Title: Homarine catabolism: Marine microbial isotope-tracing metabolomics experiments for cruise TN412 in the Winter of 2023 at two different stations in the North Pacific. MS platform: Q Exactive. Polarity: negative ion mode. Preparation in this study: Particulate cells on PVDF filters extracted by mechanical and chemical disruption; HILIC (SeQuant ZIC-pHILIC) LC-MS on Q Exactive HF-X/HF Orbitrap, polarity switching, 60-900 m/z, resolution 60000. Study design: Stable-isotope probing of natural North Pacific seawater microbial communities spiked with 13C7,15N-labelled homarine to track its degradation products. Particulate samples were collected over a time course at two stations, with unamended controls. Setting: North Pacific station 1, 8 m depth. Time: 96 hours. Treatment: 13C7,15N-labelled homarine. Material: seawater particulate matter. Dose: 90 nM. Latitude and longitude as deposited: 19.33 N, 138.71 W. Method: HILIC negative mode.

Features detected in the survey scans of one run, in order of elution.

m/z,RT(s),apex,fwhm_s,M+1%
92.024,881,3.4e5,13,-
145.051,881,3.3e5,15,-
148.051,881,2.5e5,14,-
136.051,881,2.4e5,13,-
61.017,882,1.9e5,5,-
61.002,882,7.9e4,7,-
311.897,883,9.3e4,6,-
156.000,883,7.3e4,23,-
171.138,883,4.4e4,40,-
257.423,884,4.2e4,26,-
116.927,885,2.7e5,218,-
255.923,885,1.1e5,17,-
312.897,885,6.0e4,7,-
149.008,885,4.4e4,7,-
143.107,888,1.1e5,4,-
198.078,888,7.7e4,7,-
135.944,889,2.1e5,120,-
242.933,891,5.3e4,44,-
168.981,892,8.5e4,11,-
253.924,892,6.3e4,30,-
122.035,894,1.8e5,5,-
133.040,894,5.5e4,8,-
119.060,894,4.6e4,18,-
68.013,895,2.9e5,6,-
82.029,895,1.8e5,6,-
163.062,895,1.8e5,8,-
96.056,895,6.8e4,6,-
149.046,895,6.3e4,6,-
200.986,899,1.0e5,6,-
131.035,900,2.1e5,4,-
145.051,900,2.1e5,4,-
103.998,901,3.7e5,13,-
81.952,904,4.1e5,16,-
226.906,904,3.4e5,13,-
124.006,905,2.4e5,12,-
213.073,906,4.2e5,15,-
95.951,907,3.8e5,9,-
198.919,908,3.0e5,13,-
61.017,908,2.8e5,12,-
138.937,909,4.5e5,15,-
